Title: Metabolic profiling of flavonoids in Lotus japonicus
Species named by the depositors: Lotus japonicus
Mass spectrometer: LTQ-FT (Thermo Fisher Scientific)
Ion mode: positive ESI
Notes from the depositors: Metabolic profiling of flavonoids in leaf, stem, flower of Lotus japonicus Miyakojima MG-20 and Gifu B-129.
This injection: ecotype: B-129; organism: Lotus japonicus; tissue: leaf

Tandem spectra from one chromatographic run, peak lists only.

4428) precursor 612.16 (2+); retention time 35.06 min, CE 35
{"ions": [[279.06, 24], [296.82, 49], [369.43, 21], [397.21, 78], [398.23, 159], [435.21, 30], [436.23, 21], [437.18, 38], [448.27, 66], [449.24, 145], [450.24, 22], [464.21, 999], [465.90, 34], [578.18, 62], [630.97, 175], [631.97, 32], [780.88, 26], [908.63, 21], [926.70, 345], [927.75, 117]]}

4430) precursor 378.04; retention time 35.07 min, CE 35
{"ions": [[307.99, 71], [309.11, 220], [309.94, 999], [310.90, 141]]}

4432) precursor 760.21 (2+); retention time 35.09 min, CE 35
{"ions": [[386.83, 172], [414.99, 170], [476.00, 407], [502.81, 181], [596.33, 259], [597.58, 207], [613.07, 538], [646.96, 195], [658.49, 194], [672.00, 264], [672.80, 209], [685.32, 202], [695.21, 186], [724.95, 257], [726.97, 171], [740.28, 412], [741.41, 351], [742.26, 487], [743.30, 452], [803.72, 285], [817.29, 167], [818.20, 526], [820.37, 261], [821.88, 322], [831.85, 299], [832.74, 225], [843.86, 665], [850.95, 999], [853.25, 180], [857.38, 377], [859.57, 256], [883.83, 275], [884.52, 213], [916.91, 280], [946.39, 248], [1210.81, 185]]}

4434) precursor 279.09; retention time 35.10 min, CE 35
{"ions": [[147.05, 999], [148.06, 82]]}

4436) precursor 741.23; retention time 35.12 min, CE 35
{"ions": [[287.15, 733], [432.97, 999], [579.00, 168], [594.99, 89]]}

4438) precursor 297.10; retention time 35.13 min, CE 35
{"ions": [[147.07, 999], [148.16, 22], [165.04, 51], [279.13, 214]]}

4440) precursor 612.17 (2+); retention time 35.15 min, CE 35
{"ions": [[279.14, 27], [296.96, 56], [366.34, 29], [368.32, 22], [369.24, 22], [397.21, 58], [398.24, 163], [399.32, 33], [448.25, 77], [449.25, 133], [450.27, 29], [464.16, 999], [465.41, 45], [578.22, 55], [592.84, 32], [630.91, 225], [631.88, 48], [780.44, 30], [926.61, 418], [927.75, 140]]}

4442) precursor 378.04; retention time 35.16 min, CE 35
{"ions": [[308.03, 42], [309.21, 218], [310.02, 999], [310.99, 105]]}

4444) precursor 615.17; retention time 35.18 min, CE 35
{"ions": [[319.11, 999], [464.61, 28], [465.41, 40], [466.21, 36], [483.06, 29], [597.12, 31]]}

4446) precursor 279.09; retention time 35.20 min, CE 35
{"ions": [[147.04, 999], [148.05, 98]]}

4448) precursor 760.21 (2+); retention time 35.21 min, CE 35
{"ions": [[281.17, 508], [476.05, 489], [578.30, 278], [583.61, 227], [596.33, 198], [611.80, 474], [631.17, 235], [643.96, 231], [654.60, 483], [673.73, 189], [681.31, 265], [705.35, 190], [709.35, 393], [709.96, 370], [710.92, 301], [719.73, 222], [734.31, 869], [740.08, 248], [741.12, 669], [742.08, 783], [743.16, 416], [776.28, 273], [818.14, 715], [818.77, 203], [840.78, 287], [843.85, 228], [850.83, 999], [851.44, 225], [852.14, 216], [858.80, 209], [883.60, 519], [884.29, 573], [902.53, 198], [923.13, 327], [926.78, 266], [974.43, 216]]}

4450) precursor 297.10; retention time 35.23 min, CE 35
{"ions": [[147.04, 999], [148.29, 20], [165.09, 44], [279.06, 206]]}

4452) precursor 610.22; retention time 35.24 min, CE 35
{"ions": [[195.14, 142], [224.06, 23], [236.20, 95], [237.26, 20], [313.13, 29], [314.02, 24], [365.27, 115], [366.27, 32], [368.20, 151], [369.18, 28], [397.26, 999], [398.26, 253], [399.35, 30], [434.12, 32], [435.51, 27], [436.16, 122], [437.08, 38], [448.22, 993], [449.32, 264], [450.30, 33], [574.79, 304], [575.86, 22], [577.23, 237], [578.35, 77], [579.20, 23], [591.09, 44], [592.27, 52]]}

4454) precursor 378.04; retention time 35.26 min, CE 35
{"ions": [[308.03, 45], [309.14, 186], [309.97, 999], [311.07, 110]]}

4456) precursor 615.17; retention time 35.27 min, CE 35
{"ions": [[319.06, 999], [465.25, 36], [483.10, 26], [597.06, 27]]}

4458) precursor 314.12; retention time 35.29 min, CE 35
{"ions": [[147.16, 74], [279.04, 39], [296.71, 999]]}

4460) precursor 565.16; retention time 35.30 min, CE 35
{"ions": [[287.09, 105], [419.00, 51], [432.96, 999], [434.02, 75]]}

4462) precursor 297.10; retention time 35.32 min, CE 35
{"ions": [[147.02, 999], [165.08, 44], [250.16, 25], [279.06, 187]]}

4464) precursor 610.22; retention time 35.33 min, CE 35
{"ions": [[195.12, 138], [224.19, 21], [236.18, 64], [313.18, 34], [336.19, 29], [363.03, 24], [365.28, 95], [366.27, 39], [367.55, 20], [368.28, 89], [369.34, 27], [380.22, 29], [397.27, 999], [398.27, 237], [399.29, 40], [404.14, 21], [434.21, 36], [436.24, 162], [437.17, 38], [448.17, 948], [449.21, 270], [450.14, 24], [574.81, 241], [577.25, 262], [578.25, 85], [579.27, 22], [591.11, 53], [592.29, 48]]}

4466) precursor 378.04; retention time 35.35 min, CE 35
{"ions": [[307.99, 49], [309.17, 252], [309.89, 999], [310.94, 126]]}

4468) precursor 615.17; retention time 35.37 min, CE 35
{"ions": [[301.10, 23], [319.13, 999], [464.99, 37], [466.08, 25], [483.13, 81], [553.29, 32], [569.06, 63], [570.24, 29], [597.13, 77]]}

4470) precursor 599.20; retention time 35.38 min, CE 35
{"ions": [[419.09, 22], [461.10, 211], [478.99, 134], [485.12, 46], [515.00, 43], [527.02, 108], [545.04, 96], [563.11, 999], [564.14, 64], [580.38, 63], [580.99, 852], [581.88, 50]]}

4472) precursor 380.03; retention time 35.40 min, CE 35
{"ions": [[309.98, 180], [311.10, 572], [311.98, 999], [312.95, 128], [335.00, 25]]}

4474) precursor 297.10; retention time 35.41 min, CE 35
{"ions": [[147.04, 999], [165.07, 41], [249.28, 39], [250.09, 145], [251.05, 42], [279.09, 179]]}

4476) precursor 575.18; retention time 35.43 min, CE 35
{"ions": [[213.06, 110], [231.10, 74], [317.09, 40], [345.06, 849], [362.96, 999], [424.99, 22], [471.03, 23], [555.08, 32], [556.89, 62]]}

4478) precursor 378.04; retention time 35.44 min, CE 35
{"ions": [[308.11, 51], [309.25, 209], [309.99, 999], [310.93, 122]]}

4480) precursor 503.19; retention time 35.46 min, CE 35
{"ions": [[161.07, 70], [175.14, 35], [217.20, 39], [279.10, 24], [291.18, 65], [311.13, 543], [323.15, 999], [324.13, 27], [340.94, 305], [484.99, 64]]}

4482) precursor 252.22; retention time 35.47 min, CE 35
{"ions": [[173.03, 23], [175.11, 59], [207.09, 999], [208.12, 77], [211.07, 52], [233.17, 26], [235.24, 28]]}

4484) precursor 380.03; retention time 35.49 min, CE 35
{"ions": [[309.99, 183], [310.99, 421], [311.97, 999], [313.03, 123]]}

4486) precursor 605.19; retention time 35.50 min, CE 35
{"ions": [[213.13, 90], [231.01, 54], [317.12, 53], [345.10, 764], [362.93, 999], [454.91, 21], [559.02, 113], [560.17, 33], [585.95, 22], [586.60, 36]]}

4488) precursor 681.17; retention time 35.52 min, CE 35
{"ions": [[287.14, 955], [288.13, 140], [329.13, 23], [432.96, 999], [433.98, 156], [517.11, 31], [534.96, 227], [536.07, 44]]}

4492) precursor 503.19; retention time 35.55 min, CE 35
{"ions": [[161.22, 56], [175.15, 37], [187.19, 26], [217.18, 35], [279.23, 28], [291.16, 67], [311.10, 544], [312.12, 21], [323.11, 999], [323.99, 40], [341.01, 290], [484.98, 48]]}

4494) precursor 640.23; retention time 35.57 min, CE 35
{"ions": [[231.11, 39], [345.09, 89], [362.98, 350], [364.07, 42], [437.03, 21], [455.01, 70], [472.98, 66], [582.29, 29], [586.59, 30], [604.82, 999], [605.92, 178]]}

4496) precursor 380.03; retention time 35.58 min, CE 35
{"ions": [[309.98, 157], [310.97, 421], [311.94, 999], [312.92, 141], [335.04, 74], [359.99, 35]]}

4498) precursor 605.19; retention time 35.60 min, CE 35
{"ions": [[213.06, 52], [231.07, 61], [317.12, 34], [345.10, 687], [362.96, 999], [559.03, 64], [586.84, 21]]}

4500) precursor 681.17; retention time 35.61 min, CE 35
{"ions": [[287.12, 999], [288.10, 171], [329.17, 21], [433.00, 939], [434.03, 174], [517.11, 31], [534.99, 209], [536.04, 43]]}

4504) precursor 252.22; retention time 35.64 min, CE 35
{"ions": [[117.08, 22], [171.30, 28], [173.10, 26], [174.20, 27], [175.21, 46], [195.12, 31], [207.09, 999], [208.11, 105], [211.08, 72], [233.12, 27]]}

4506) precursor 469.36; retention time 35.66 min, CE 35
{"ions": [[202.15, 144], [235.15, 919], [253.17, 958], [254.10, 147], [259.14, 140], [289.10, 196], [293.09, 445], [294.92, 263], [297.09, 203], [304.12, 379], [307.25, 206], [308.38, 180], [369.33, 191], [379.44, 153], [382.03, 342], [388.83, 187], [395.24, 438], [396.20, 155], [411.01, 234], [413.65, 146], [422.23, 273], [423.18, 227], [424.16, 387], [425.08, 244], [426.20, 234], [427.17, 147], [433.01, 381], [433.86, 190], [444.88, 196], [447.29, 154], [450.40, 774], [451.26, 999], [452.12, 483], [453.69, 154], [459.06, 419], [459.91, 169]]}

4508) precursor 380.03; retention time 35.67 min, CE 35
{"ions": [[309.95, 179], [311.01, 460], [311.97, 999], [312.98, 145], [335.22, 64]]}

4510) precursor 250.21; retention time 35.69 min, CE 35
{"ions": [[101.00, 59], [114.96, 270], [116.09, 26], [117.08, 98], [173.00, 999], [174.05, 87], [175.01, 87], [230.97, 49]]}
